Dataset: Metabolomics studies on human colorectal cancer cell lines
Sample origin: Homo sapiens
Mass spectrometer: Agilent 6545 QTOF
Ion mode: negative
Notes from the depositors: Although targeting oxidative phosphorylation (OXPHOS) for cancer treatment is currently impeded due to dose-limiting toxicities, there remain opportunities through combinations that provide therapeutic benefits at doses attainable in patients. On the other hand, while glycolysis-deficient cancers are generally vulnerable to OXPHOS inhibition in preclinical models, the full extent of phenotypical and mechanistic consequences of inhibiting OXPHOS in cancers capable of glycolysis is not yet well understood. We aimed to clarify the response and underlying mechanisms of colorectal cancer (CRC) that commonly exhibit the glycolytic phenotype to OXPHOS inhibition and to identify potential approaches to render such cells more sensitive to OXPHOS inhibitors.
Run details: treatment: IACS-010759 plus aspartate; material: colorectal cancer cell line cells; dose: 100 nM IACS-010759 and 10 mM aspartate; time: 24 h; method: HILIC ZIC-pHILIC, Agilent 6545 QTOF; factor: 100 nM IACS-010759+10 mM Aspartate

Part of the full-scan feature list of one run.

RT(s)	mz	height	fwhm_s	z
194	791.485	1.3e4	9	-
194	791.528	1.2e4	7	-
195	473.281	1.4e5	20	1
195	863.565	1.2e5	20	1
195	861.548	5.9e4	20	1
195	773.533	3.6e4	23	-
195	774.539	3.1e4	29	-
195	807.501	2.5e4	22	1
195	489.275	1.9e4	18	1
195	859.532	1.8e4	20	1
195	465.304	1.2e4	20	-
195	835.533	1.1e5	21	1
195	788.543	8.4e4	29	1
195	760.513	5.5e4	29	1
195	833.518	3.8e4	22	1
195	915.597	1.4e4	16	1
196	787.532	1.1e4	30	-
197	747.516	3.3e4	29	-
197	655.420	2.1e4	17	1
197	732.482	1.4e4	29	-
197	474.401	1.2e4	27	1
198	775.545	1.5e4	29	-
198	762.519	1.2e4	37	-
199	253.216	3.2e4	28	1
199	529.462	2.8e4	20	1
199	647.616	2.4e4	26	-
199	563.551	2.1e4	24	1
199	772.528	2.0e4	32	-
199	253.235	1.7e4	28	1
199	748.526	5.2e4	34	-
199	473.399	3.4e4	25	-
199	339.220	1.7e4	34	1
200	819.550	5.4e4	38	-
200	536.506	5.2e4	24	1
200	746.513	4.4e4	34	-
201	281.247	6.5e4	27	-
201	646.612	5.2e4	25	-
201	281.267	3.1e4	28	-
201	722.511	2.6e4	39	-
201	715.566	1.7e4	28	-
201	535.519	1.3e4	26	-
201	776.549	1.3e4	43	1
201	727.543	1.2e4	32	-
201	325.183	5.0e4	30	1
201	742.539	4.6e4	44	1
201	778.556	3.4e4	50	1
201	744.553	3.0e4	55	1
201	716.551	2.7e4	34	-
201	325.203	2.4e4	35	1
201	767.536	2.1e4	50	-
201	700.526	2.0e4	45	-
201	720.496	1.8e4	36	1
201	714.503	1.8e4	45	1
201	726.542	1.6e4	41	-
202	846.586	9.0e4	44	1
202	339.198	3.2e4	33	-
202	749.531	2.2e4	37	1
202	807.590	2.0e4	53	1
202	194.988	1.1e4	74	-
203	820.570	1.6e5	47	1
203	716.521	4.6e4	49	1
203	790.534	3.1e4	53	1
203	648.627	2.4e4	26	1
203	765.522	1.3e4	12	-
203	538.518	1.3e4	22	1
203	282.251	1.3e4	28	-
203	723.515	1.1e4	42	-
203	818.555	8.5e4	48	-
203	766.533	4.7e4	49	-
203	297.152	1.7e4	26	-
203	688.491	1.2e4	39	1
204	806.588	4.0e4	49	-
204	283.282	2.0e4	33	-
204	327.231	1.3e4	26	-
205	311.168	5.3e4	29	-
205	311.187	2.7e4	27	-
205	804.574	2.1e4	50	1
205	832.602	1.7e4	49	-
205	714.539	1.3e4	43	-
205	130.992	1.1e4	60	-
205	792.540	1.2e5	48	1
205	765.542	1.3e4	45	-
206	265.167	1.2e4	26	-
207	265.147	2.2e4	25	-
207	312.171	1.1e4	28	-
208	180.989	1.2e4	97	-
209	283.263	4.2e4	34	-
209	255.251	2.5e4	32	1
210	255.232	4.8e4	34	1
212	780.570	1.5e4	58	-
212	279.159	1.1e4	20	-
213	764.537	2.8e4	64	-
213	323.148	1.7e4	22	1
215	313.200	1.9e4	20	-
216	221.154	1.4e4	41	1
216	293.196	4.5e4	18	1
216	309.170	2.7e4	20	-
216	309.191	1.5e4	19	1
217	293.175	8.6e4	20	1
218	313.179	1.6e4	20	-
